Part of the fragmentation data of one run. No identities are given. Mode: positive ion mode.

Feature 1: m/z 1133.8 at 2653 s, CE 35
665.5 / 3, 1043.5 / 4, 1101.4 / 100, 1102.5 / 55

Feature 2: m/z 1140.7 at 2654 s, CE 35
1010.6 / 5, 1011.6 / 3, 1053.6 / 3, 1054.6 / 3, 1081.6 / 100, 1082.6 / 53,
1083.6 / 24, 1084.6 / 5, 1111.7 / 3, 1121.6 / 41, 1122.6 / 22, 1123.8 / 8,
1124.7 / 2

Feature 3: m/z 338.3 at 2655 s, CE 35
109.1 / 5, 111.0 / 4, 121.1 / 4, 125.1 / 4, 135.2 / 5, 149.2 / 7,
163.2 / 8, 177.2 / 5, 184.3 / 4, 191.2 / 5, 198.2 / 4, 205.2 / 4,
212.2 / 6, 226.4 / 6, 240.3 / 6, 254.2 / 6, 268.3 / 4, 282.4 / 7,
303.4 / 69, 304.5 / 21, 321.3 / 100, 322.3 / 24

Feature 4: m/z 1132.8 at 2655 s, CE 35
665.4 / 4, 892.6 / 3, 1043.5 / 5, 1083.4 / 2, 1101.4 / 100, 1102.6 / 4

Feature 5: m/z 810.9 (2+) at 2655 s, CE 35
665.8 / 13, 666.5 / 15, 679.8 / 56, 680.6 / 63, 681.5 / 9, 722.3 / 14,
722.9 / 17, 727.6 / 7, 728.3 / 6, 736.4 / 93, 737.1 / 100, 738.1 / 8,
787.9 / 13, 788.6 / 15, 792.8 / 9, 793.6 / 16, 1065.6 / 14, 1164.6 / 29,
1165.6 / 20, 1166.6 / 9, 1221.6 / 11, 1222.6 / 13

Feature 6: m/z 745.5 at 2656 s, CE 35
282.7 / 3, 283.4 / 5, 299.4 / 4, 313.4 / 4, 317.3 / 17, 469.3 / 5,
488.3 / 4, 572.4 / 4, 573.5 / 100, 574.6 / 7, 586.4 / 6, 594.5 / 11,
601.6 / 15, 602.4 / 8, 603.5 / 25, 605.6 / 4, 609.7 / 6, 677.5 / 4,
693.7 / 9, 700.7 / 5, 709.6 / 5, 727.1 / 40

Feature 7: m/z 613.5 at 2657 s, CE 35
259.4 / 11, 335.4 / 15, 337.4 / 19, 355.5 / 14, 369.4 / 11, 398.6 / 9,
411.6 / 9, 447.9 / 9, 449.3 / 10, 487.1 / 12, 489.6 / 11, 503.6 / 21,
515.5 / 10, 521.6 / 50, 522.6 / 11, 529.5 / 9, 539.5 / 26, 540.4 / 9,
543.4 / 13, 557.5 / 21, 595.5 / 100, 596.5 / 39

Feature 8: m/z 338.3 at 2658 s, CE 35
109.2 / 4, 111.0 / 4, 121.2 / 3, 123.3 / 3, 128.2 / 4, 135.3 / 5,
142.2 / 4, 149.2 / 7, 163.3 / 6, 177.2 / 4, 191.3 / 5, 198.3 / 7,
212.3 / 6, 226.4 / 5, 240.4 / 6, 254.3 / 7, 268.3 / 5, 282.4 / 5,
303.4 / 65, 304.5 / 20, 321.3 / 100, 322.4 / 21

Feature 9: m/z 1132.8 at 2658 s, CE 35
665.3 / 3, 1043.4 / 5, 1101.5 / 100, 1102.5 / 3

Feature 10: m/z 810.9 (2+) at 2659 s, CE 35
308.3 / 7, 665.8 / 15, 666.7 / 18, 679.8 / 61, 680.6 / 67, 722.4 / 10,
723.1 / 18, 727.7 / 10, 736.3 / 100, 737.1 / 93, 738.1 / 11, 788.1 / 30,
789.0 / 9, 793.3 / 12, 994.5 / 12, 1065.6 / 10, 1066.6 / 9, 1164.6 / 28,
1165.5 / 19, 1166.5 / 6, 1221.6 / 12, 1222.6 / 8

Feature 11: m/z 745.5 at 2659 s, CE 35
313.4 / 5, 317.3 / 8, 333.6 / 5, 335.4 / 10, 571.5 / 6, 572.6 / 20,
573.6 / 100, 600.5 / 8, 601.3 / 6, 602.5 / 9, 603.5 / 16, 604.7 / 3,
631.6 / 5, 632.7 / 4, 634.6 / 5, 639.6 / 3, 685.3 / 6, 686.2 / 3,
694.7 / 6, 709.1 / 3, 726.4 / 8, 727.5 / 5

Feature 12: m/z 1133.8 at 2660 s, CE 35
665.3 / 3, 1101.4 / 100, 1102.4 / 62

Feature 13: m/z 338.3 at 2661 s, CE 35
109.1 / 4, 135.1 / 6, 149.1 / 7, 156.2 / 4, 163.1 / 6, 170.2 / 3,
177.2 / 4, 184.2 / 4, 191.3 / 4, 198.3 / 5, 205.4 / 4, 212.2 / 6,
219.3 / 4, 226.4 / 5, 240.4 / 7, 254.3 / 8, 268.3 / 8, 282.3 / 7,
303.3 / 65, 304.4 / 16, 321.3 / 100, 322.4 / 21

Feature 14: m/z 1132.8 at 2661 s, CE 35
665.5 / 3, 1043.5 / 4, 1101.4 / 100, 1102.6 / 5

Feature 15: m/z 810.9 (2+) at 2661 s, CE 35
308.3 / 6, 666.1 / 34, 680.1 / 100, 681.2 / 20, 722.5 / 15, 723.1 / 11,
727.8 / 8, 736.3 / 87, 737.1 / 86, 738.1 / 7, 788.1 / 25, 788.9 / 6,
793.2 / 6, 794.0 / 6, 994.4 / 10, 1065.6 / 18, 1066.7 / 8, 1164.6 / 30,
1165.6 / 16, 1166.5 / 6, 1221.6 / 16, 1222.6 / 8

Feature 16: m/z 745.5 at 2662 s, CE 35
335.3 / 5, 379.3 / 4, 507.4 / 4, 572.9 / 17, 573.5 / 100, 574.6 / 4,
582.0 / 5, 586.4 / 4, 600.5 / 11, 601.5 / 11, 603.2 / 9, 603.8 / 5,
608.4 / 5, 610.9 / 6, 632.7 / 6, 641.7 / 6, 680.6 / 6, 693.5 / 5,
694.2 / 19, 720.1 / 4, 726.6 / 10, 727.5 / 21

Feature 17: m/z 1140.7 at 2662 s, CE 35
879.6 / 2, 1010.8 / 7, 1011.9 / 3, 1053.6 / 2, 1055.0 / 2, 1081.6 / 100,
1082.7 / 58, 1083.7 / 22, 1084.7 / 6, 1121.7 / 41, 1122.7 / 26, 1123.7 / 9

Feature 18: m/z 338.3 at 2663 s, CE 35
111.2 / 4, 125.2 / 4, 135.2 / 5, 149.2 / 7, 156.2 / 4, 163.1 / 7,
184.3 / 3, 191.2 / 5, 198.3 / 4, 205.3 / 5, 212.4 / 5, 219.3 / 4,
226.4 / 9, 240.3 / 8, 247.4 / 4, 254.3 / 8, 268.4 / 7, 282.3 / 4,
303.4 / 65, 304.4 / 16, 321.3 / 100, 322.4 / 22

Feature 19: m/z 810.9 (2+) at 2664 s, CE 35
665.9 / 23, 666.8 / 12, 680.1 / 100, 681.1 / 9, 722.4 / 12, 723.1 / 13,
727.8 / 8, 728.6 / 5, 736.4 / 99, 737.1 / 93, 738.1 / 8, 788.2 / 28,
792.8 / 6, 793.5 / 14, 994.4 / 6, 1065.5 / 12, 1066.6 / 8, 1164.6 / 24,
1165.5 / 22, 1166.6 / 5, 1221.6 / 15, 1222.6 / 10

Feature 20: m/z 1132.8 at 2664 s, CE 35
1043.5 / 5, 1101.4 / 100, 1102.5 / 5

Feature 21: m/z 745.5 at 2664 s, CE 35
285.4 / 4, 317.1 / 5, 328.2 / 9, 331.3 / 5, 335.3 / 15, 376.1 / 3,
393.3 / 5, 415.3 / 7, 430.9 / 3, 449.9 / 5, 505.6 / 6, 549.4 / 4,
573.4 / 100, 600.5 / 15, 601.4 / 17, 602.6 / 43, 603.4 / 7, 604.5 / 10,
670.7 / 9, 695.0 / 5, 726.2 / 12, 727.2 / 13

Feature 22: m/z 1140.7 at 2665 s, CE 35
879.6 / 2, 1010.5 / 5, 1054.6 / 3, 1081.6 / 100, 1082.7 / 57, 1083.7 / 24,
1084.6 / 3, 1112.6 / 3, 1121.7 / 39, 1122.7 / 20, 1123.7 / 10, 1124.8 / 5

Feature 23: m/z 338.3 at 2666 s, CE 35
111.0 / 4, 128.1 / 3, 135.2 / 6, 137.2 / 4, 149.1 / 7, 163.2 / 7,
167.3 / 3, 177.2 / 7, 184.2 / 6, 191.2 / 4, 198.3 / 6, 212.3 / 7,
219.3 / 4, 226.3 / 5, 240.3 / 7, 254.3 / 7, 268.4 / 4, 282.4 / 6,
303.3 / 67, 304.4 / 14, 321.4 / 100, 322.4 / 19

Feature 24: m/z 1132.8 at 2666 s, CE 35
665.4 / 3, 1043.5 / 5, 1101.5 / 100, 1102.7 / 4

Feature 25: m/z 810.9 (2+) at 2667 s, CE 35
308.2 / 3, 665.9 / 13, 666.6 / 9, 680.1 / 78, 681.1 / 15, 722.3 / 17,
723.1 / 10, 727.7 / 5, 736.6 / 100, 737.4 / 25, 738.1 / 3, 788.1 / 22,
789.1 / 3, 793.2 / 7, 793.9 / 5, 994.5 / 5, 1065.6 / 11, 1066.5 / 5,
1164.5 / 21, 1165.6 / 13, 1221.6 / 14, 1222.7 / 7

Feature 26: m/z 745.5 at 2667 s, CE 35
302.5 / 7, 316.1 / 6, 317.4 / 9, 353.4 / 8, 392.8 / 8, 416.6 / 6,
467.3 / 11, 572.8 / 15, 573.6 / 100, 574.5 / 6, 595.4 / 6, 601.6 / 21,
603.7 / 30, 605.4 / 6, 615.5 / 14, 632.9 / 8, 647.5 / 9, 650.7 / 6,
694.5 / 13, 726.7 / 9, 727.3 / 23, 729.1 / 13

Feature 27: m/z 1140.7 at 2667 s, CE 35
1010.6 / 4, 1053.6 / 2, 1054.6 / 2, 1081.7 / 100, 1082.7 / 56, 1083.6 / 18,
1084.7 / 8, 1111.7 / 3, 1121.7 / 39, 1122.7 / 27, 1123.8 / 10, 1124.7 / 2

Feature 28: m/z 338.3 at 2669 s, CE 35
109.1 / 4, 111.2 / 3, 135.1 / 6, 149.2 / 6, 153.2 / 3, 163.2 / 6,
170.2 / 3, 177.2 / 5, 184.2 / 4, 198.2 / 5, 205.3 / 4, 212.2 / 5,
226.2 / 9, 240.2 / 7, 254.2 / 7, 268.4 / 7, 282.4 / 6, 296.4 / 3,
303.4 / 73, 304.5 / 13, 321.3 / 100, 322.4 / 18

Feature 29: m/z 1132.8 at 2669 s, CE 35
665.5 / 2, 892.4 / 2, 1043.4 / 2, 1101.4 / 100, 1102.5 / 4

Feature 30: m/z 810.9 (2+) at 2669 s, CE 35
308.2 / 4, 439.2 / 3, 666.2 / 16, 680.1 / 62, 680.9 / 13, 681.6 / 4,
722.3 / 9, 723.1 / 9, 727.7 / 4, 736.7 / 100, 737.6 / 18, 788.2 / 18,
789.1 / 3, 793.6 / 6, 994.6 / 3, 1065.5 / 7, 1066.6 / 6, 1164.6 / 18,
1165.6 / 12, 1166.6 / 5, 1221.7 / 9, 1222.7 / 5

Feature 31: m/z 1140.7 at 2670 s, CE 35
1010.5 / 4, 1011.5 / 3, 1053.7 / 3, 1054.7 / 2, 1081.7 / 100, 1082.7 / 58,
1083.7 / 24, 1084.7 / 6, 1111.7 / 4, 1121.7 / 36, 1122.7 / 24, 1123.6 / 9,
1124.8 / 3

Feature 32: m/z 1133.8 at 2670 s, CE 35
1043.4 / 3, 1083.5 / 2, 1101.5 / 100, 1102.6 / 49

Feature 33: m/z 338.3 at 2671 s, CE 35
109.1 / 3, 111.2 / 4, 125.1 / 3, 135.2 / 6, 137.2 / 3, 149.2 / 6,
153.2 / 3, 163.3 / 4, 170.3 / 4, 198.2 / 4, 212.2 / 6, 219.2 / 4,
226.2 / 8, 233.3 / 4, 240.2 / 9, 254.2 / 7, 268.3 / 6, 282.4 / 8,
303.4 / 68, 304.5 / 18, 321.4 / 100, 322.4 / 20

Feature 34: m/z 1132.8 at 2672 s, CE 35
665.3 / 3, 1043.5 / 5, 1101.4 / 100, 1102.4 / 5

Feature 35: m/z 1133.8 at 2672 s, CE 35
665.3 / 2, 1043.4 / 3, 1044.6 / 2, 1101.4 / 100, 1102.5 / 48

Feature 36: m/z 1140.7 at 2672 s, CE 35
1010.6 / 3, 1011.6 / 3, 1053.6 / 3, 1054.8 / 3, 1081.7 / 100, 1082.7 / 58,
1083.6 / 28, 1084.7 / 6, 1111.7 / 4, 1121.7 / 40, 1122.6 / 24, 1123.7 / 9,
1124.7 / 3

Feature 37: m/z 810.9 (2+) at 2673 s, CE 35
666.0 / 15, 666.7 / 9, 671.6 / 4, 680.1 / 84, 681.1 / 15, 722.6 / 20,
723.4 / 3, 727.6 / 6, 728.3 / 4, 736.6 / 100, 737.5 / 26, 788.2 / 19,
788.9 / 8, 793.6 / 9, 994.5 / 5, 1065.6 / 9, 1066.4 / 6, 1164.6 / 17,
1165.6 / 16, 1166.5 / 4, 1221.5 / 9, 1222.7 / 7

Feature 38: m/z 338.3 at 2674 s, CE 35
111.1 / 4, 135.2 / 7, 142.1 / 4, 149.2 / 7, 163.2 / 7, 170.1 / 5,
177.2 / 5, 184.3 / 4, 191.2 / 3, 198.3 / 6, 205.3 / 4, 212.2 / 6,
219.4 / 3, 226.3 / 6, 240.4 / 7, 254.3 / 7, 268.3 / 6, 282.3 / 7,
303.3 / 69, 304.4 / 15, 321.3 / 100, 322.3 / 20

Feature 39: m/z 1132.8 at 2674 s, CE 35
665.4 / 4, 1043.6 / 6, 1100.9 / 4, 1101.5 / 100, 1102.5 / 6

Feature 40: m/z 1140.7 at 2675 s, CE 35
914.6 / 2, 965.5 / 2, 1010.5 / 4, 1011.7 / 5, 1012.5 / 2, 1053.6 / 6,
1054.8 / 3, 1081.6 / 100, 1082.6 / 62, 1083.7 / 21, 1084.7 / 3, 1111.8 / 3,
1121.7 / 41, 1122.7 / 24, 1123.7 / 8, 1124.8 / 3

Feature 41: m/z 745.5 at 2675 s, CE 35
261.3 / 6, 313.4 / 14, 317.6 / 7, 335.5 / 5, 415.1 / 5, 446.5 / 5,
449.6 / 3, 572.4 / 7, 573.5 / 100, 601.4 / 5, 602.3 / 12, 603.3 / 5,
604.3 / 7, 605.4 / 4, 630.9 / 3, 633.6 / 5, 676.0 / 6, 680.8 / 5,
694.3 / 27, 709.4 / 17, 727.3 / 11, 728.4 / 7

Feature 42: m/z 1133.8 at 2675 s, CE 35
1043.4 / 4, 1044.3 / 2, 1101.4 / 100, 1102.5 / 57

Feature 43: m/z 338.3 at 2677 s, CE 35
111.2 / 4, 121.2 / 4, 135.1 / 5, 149.1 / 7, 163.2 / 7, 170.2 / 5,
177.3 / 6, 184.3 / 6, 191.3 / 5, 198.3 / 5, 205.3 / 4, 212.3 / 6,
226.3 / 5, 233.3 / 4, 240.2 / 6, 254.3 / 9, 268.3 / 8, 282.3 / 6,
303.3 / 77, 304.4 / 17, 321.3 / 100, 322.4 / 23

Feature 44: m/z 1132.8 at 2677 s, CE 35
665.2 / 2, 1043.5 / 5, 1101.4 / 100, 1102.6 / 3

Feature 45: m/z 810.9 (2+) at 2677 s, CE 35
308.2 / 3, 538.4 / 3, 666.2 / 16, 666.9 / 4, 680.1 / 58, 681.0 / 8,
681.8 / 4, 722.7 / 13, 727.8 / 6, 736.6 / 100, 737.5 / 24, 788.1 / 13,
789.2 / 6, 793.3 / 12, 994.6 / 6, 1065.5 / 8, 1066.6 / 4, 1164.6 / 19,
1165.6 / 10, 1166.7 / 6, 1221.6 / 7, 1222.7 / 6

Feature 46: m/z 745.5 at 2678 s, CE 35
317.3 / 17, 318.4 / 6, 335.6 / 8, 390.8 / 6, 415.3 / 12, 477.5 / 5,
517.6 / 5, 571.5 / 7, 572.6 / 14, 573.6 / 100, 574.5 / 7, 601.4 / 19,
602.5 / 16, 603.3 / 9, 609.4 / 7, 615.3 / 5, 647.5 / 11, 660.4 / 8,
722.9 / 6, 726.6 / 14, 727.3 / 24, 728.5 / 8

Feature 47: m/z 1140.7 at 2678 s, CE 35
1010.6 / 4, 1011.6 / 2, 1053.5 / 2, 1054.6 / 4, 1081.0 / 6, 1081.6 / 100,
1082.7 / 58, 1083.6 / 24, 1084.7 / 6, 1111.6 / 2, 1112.8 / 3, 1121.6 / 40,
1122.7 / 25, 1123.7 / 10, 1124.7 / 3

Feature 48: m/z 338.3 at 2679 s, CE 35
109.1 / 3, 135.2 / 5, 142.1 / 3, 149.1 / 7, 153.3 / 4, 163.2 / 6,
167.1 / 3, 177.1 / 5, 184.2 / 4, 191.3 / 5, 205.2 / 5, 212.3 / 8,
226.3 / 7, 233.3 / 4, 240.3 / 7, 254.3 / 7, 268.3 / 7, 282.3 / 6,
303.4 / 76, 304.4 / 16, 321.3 / 100, 322.4 / 24

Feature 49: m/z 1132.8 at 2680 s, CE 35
665.4 / 3, 1043.4 / 2, 1101.4 / 100, 1102.4 / 8

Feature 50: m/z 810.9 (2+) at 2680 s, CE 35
308.3 / 4, 665.8 / 12, 666.6 / 12, 679.9 / 33, 680.6 / 39, 681.6 / 4,
722.6 / 19, 723.5 / 4, 736.6 / 100, 737.6 / 19, 788.1 / 16, 789.0 / 5,
793.7 / 9, 994.5 / 5, 995.6 / 4, 1065.4 / 9, 1066.6 / 6, 1164.5 / 20,
1165.6 / 14, 1166.7 / 5, 1221.6 / 8, 1222.6 / 8

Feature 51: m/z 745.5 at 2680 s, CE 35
228.2 / 3, 243.5 / 5, 317.4 / 5, 335.3 / 8, 416.2 / 4, 489.3 / 5,
526.2 / 3, 533.4 / 4, 559.9 / 4, 572.2 / 5, 573.4 / 100, 574.1 / 6,
587.6 / 7, 601.6 / 17, 602.7 / 5, 617.2 / 3, 647.6 / 6, 663.5 / 6,
677.5 / 4, 709.3 / 8, 726.1 / 4, 727.3 / 34

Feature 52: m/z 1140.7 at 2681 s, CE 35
914.6 / 4, 1010.5 / 4, 1011.6 / 3, 1053.6 / 3, 1054.6 / 3, 1081.7 / 100,
1082.6 / 62, 1083.6 / 24, 1084.6 / 6, 1111.7 / 4, 1121.7 / 44, 1122.7 / 25,
1123.7 / 6, 1124.8 / 2

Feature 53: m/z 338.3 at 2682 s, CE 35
109.1 / 4, 111.1 / 4, 123.1 / 6, 135.2 / 5, 139.2 / 4, 149.2 / 7,
156.2 / 5, 163.2 / 9, 170.2 / 6, 177.2 / 4, 184.2 / 5, 198.2 / 5,
212.2 / 8, 226.3 / 8, 240.3 / 10, 254.4 / 7, 268.3 / 6, 282.3 / 6,
303.4 / 73, 304.4 / 17, 321.4 / 100, 322.4 / 26

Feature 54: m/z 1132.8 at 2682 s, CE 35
665.3 / 4, 1043.4 / 3, 1101.4 / 100, 1102.4 / 4

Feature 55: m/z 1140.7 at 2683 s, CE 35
1010.6 / 4, 1011.6 / 2, 1053.5 / 4, 1081.7 / 100, 1082.7 / 51, 1083.7 / 22,
1084.7 / 7, 1111.7 / 2, 1121.7 / 36, 1122.6 / 23, 1123.7 / 8, 1124.7 / 3

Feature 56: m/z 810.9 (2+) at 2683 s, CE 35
665.8 / 17, 666.5 / 21, 680.1 / 99, 681.1 / 14, 722.3 / 16, 723.2 / 16,
728.0 / 8, 736.4 / 100, 737.1 / 83, 738.0 / 15, 788.1 / 27, 788.9 / 7,
792.9 / 10, 793.7 / 13, 994.5 / 10, 1065.5 / 15, 1066.5 / 10, 1164.6 / 38,
1165.6 / 21, 1166.6 / 9, 1221.6 / 14, 1222.6 / 8

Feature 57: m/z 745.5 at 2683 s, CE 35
261.4 / 7, 263.5 / 6, 309.3 / 9, 313.3 / 6, 317.3 / 10, 318.4 / 10,
329.3 / 5, 335.2 / 20, 340.2 / 7, 396.1 / 5, 437.1 / 4, 452.5 / 6,
571.5 / 6, 572.6 / 18, 573.5 / 100, 601.6 / 31, 603.3 / 11, 617.7 / 13,
656.8 / 14, 694.3 / 30, 726.0 / 4, 727.3 / 20

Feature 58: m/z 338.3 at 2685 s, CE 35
109.1 / 5, 111.2 / 6, 123.1 / 4, 135.2 / 5, 149.1 / 5, 163.2 / 6,
170.2 / 4, 177.2 / 5, 191.2 / 5, 198.2 / 5, 212.2 / 7, 223.4 / 4,
226.3 / 8, 233.3 / 4, 240.4 / 8, 254.3 / 6, 268.4 / 7, 282.4 / 8,
303.4 / 71, 304.4 / 14, 321.3 / 100, 322.4 / 24

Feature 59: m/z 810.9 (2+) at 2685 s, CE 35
658.1 / 3, 666.1 / 21, 667.0 / 3, 671.3 / 4, 680.1 / 73, 681.1 / 10,
722.7 / 12, 727.7 / 6, 736.7 / 100, 737.7 / 24, 787.8 / 9, 788.6 / 12,
793.1 / 7, 794.1 / 7, 994.6 / 7, 1065.5 / 10, 1066.5 / 4, 1164.6 / 25,
1165.6 / 12, 1166.8 / 4, 1221.7 / 12, 1222.7 / 7

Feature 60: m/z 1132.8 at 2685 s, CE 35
665.5 / 3, 1043.3 / 5, 1101.4 / 100, 1102.5 / 3

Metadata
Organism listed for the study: Solanum melongena
Mass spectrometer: LTQ-FT (Thermo Fisher Scientific)
Sample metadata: organism: Solanum melongena; cultivar: Senryounigou; tissue: fruit
Project: Comparison of metabolites among eggplant fruit tissues
